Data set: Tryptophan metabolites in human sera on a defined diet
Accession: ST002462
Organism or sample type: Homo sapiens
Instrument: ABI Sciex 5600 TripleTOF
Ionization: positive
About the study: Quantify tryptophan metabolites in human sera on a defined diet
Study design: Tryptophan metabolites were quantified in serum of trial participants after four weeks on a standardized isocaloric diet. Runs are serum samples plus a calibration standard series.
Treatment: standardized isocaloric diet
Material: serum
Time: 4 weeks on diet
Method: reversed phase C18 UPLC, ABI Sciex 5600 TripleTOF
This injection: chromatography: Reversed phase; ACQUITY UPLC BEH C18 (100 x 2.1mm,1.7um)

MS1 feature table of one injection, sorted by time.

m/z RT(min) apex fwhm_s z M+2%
312.360 15.37 3.8e3 23 1 3
416.366 15.37 2.5e3 9 - -
315.211 15.37 1.7e3 9 - -
349.315 15.37 1.6e3 7 - -
482.383 15.45 7.7e3 7 - -
309.239 15.45 1.6e3 9 - -
281.695 15.45 1.5e3 9 - -
399.320 15.56 9.7e2 14 1 -
385.340 15.56 9.1e2 11 - -
411.314 15.56 8.1e2 83 - -
421.306 15.60 1.2e3 9 - -
429.371 15.64 1.4e3 14 1 -
473.404 15.64 1.3e3 14 - -
283.295 15.68 8.1e3 14 1 -
265.282 15.68 5.6e3 14 1 -
247.269 15.68 1.3e3 14 1 -
331.302 15.68 7.6e2 9 - -
451.220 15.72 8.1e3 9 1 -
473.204 15.72 3.5e3 9 1 -
469.446 15.76 7.1e3 11 1 6
491.431 15.76 4.5e3 11 1 8
433.420 15.76 7.6e2 11 1 -
485.370 15.79 3.9e3 11 1 -
449.203 15.79 3.2e3 14 1 -
471.188 15.79 8.2e2 14 - -
466.385 15.95 2.5e3 11 - -
285.311 15.99 9.4e2 11 1 -
280.295 16.02 1.9e3 16 1 -
310.346 16.06 7.8e3 21 1 3
341.345 16.06 9.2e2 11 1 -
380.322 16.25 2.1e3 9 1 -
255.225 16.25 1.9e3 9 2 -
228.220 16.25 1.5e3 9 1 -
226.205 16.25 1.3e3 9 - -
303.267 16.37 3.1e3 14 - -
337.319 16.41 1.0e3 25 - -
370.356 16.45 1.4e3 60 2 -
499.387 16.45 1.2e3 7 - -
336.318 16.48 7.4e3 25 2 -
380.322 16.48 5.4e3 9 1 -
200.185 16.48 2.8e3 9 - -
198.169 16.48 1.7e3 9 - -
183.156 16.48 1.2e3 9 - -
487.419 16.60 2.4e3 14 1 26
184.092 16.60 1.7e3 41 1 -
228.220 16.60 1.2e3 9 1 -
279.263 16.64 8.7e3 9 1 -
443.389 16.64 1.7e3 18 - -
399.356 16.64 1.1e3 18 - -
338.381 16.68 2.2e4 23 1 5
329.309 16.68 1.2e4 23 1 -
437.341 16.68 2.7e3 7 1 -
328.301 16.71 1.3e3 16 2 -
357.293 16.71 1.1e3 16 2 -
474.525 16.71 1.0e3 23 1 8
329.811 16.79 6.7e3 23 1 -
256.292 16.87 9.5e4 9 1 2
356.337 16.87 3.1e3 46 2 -
380.322 16.91 3.0e3 12 1 -
200.186 16.91 2.0e3 7 - -
393.342 16.91 1.8e3 30 1 -
281.279 16.91 1.2e3 12 1 -
419.364 16.91 9.0e2 14 1 -
183.157 16.91 8.1e2 12 - -
334.311 16.91 8.0e2 12 - -
415.323 16.94 1.7e3 28 1 -
149.038 17.10 2.5e3 28 1 -
279.191 17.10 2.1e3 25 1 -
413.316 17.14 2.7e4 25 1 -
391.331 17.14 1.6e4 23 1 -
261.178 17.14 1.7e3 25 1 -
436.395 17.14 1.0e3 23 1 -
282.311 17.48 2.7e4 9 1 3
329.286 17.48 6.1e3 9 1 3
270.308 17.52 1.4e3 12 - -
269.256 17.56 4.3e3 9 1 -
255.260 17.56 1.6e3 9 1 -
467.430 17.56 1.5e3 9 1 19
489.416 17.56 1.5e3 11 1 -
237.247 17.56 1.3e3 9 1 -
449.417 17.56 7.9e2 16 1 -
282.311 17.83 8.6e3 18 1 3
305.283 18.02 1.1e4 11 1 3
287.270 18.02 1.3e3 9 1 -
263.266 18.44 5.5e3 12 1 -
281.279 18.44 5.5e3 9 1 -
245.254 18.44 1.8e3 12 - -
337.207 18.44 9.3e2 14 1 45
331.301 18.59 2.0e3 11 1 -
370.399 18.98 3.2e3 74 1 3
478.388 18.98 1.7e3 39 1 7
398.811 19.01 3.1e3 32 2 -
411.820 19.05 2.5e3 21 2 -
357.345 19.05 1.6e3 32 2 -
319.232 19.05 9.5e2 21 1 -
184.092 19.09 2.2e3 18 1 -
342.319 19.13 8.7e3 21 2 -
370.303 19.13 2.9e3 16 2 -
424.827 19.13 8.9e2 12 - -
60.048 19.17 1.9e3 405 - -
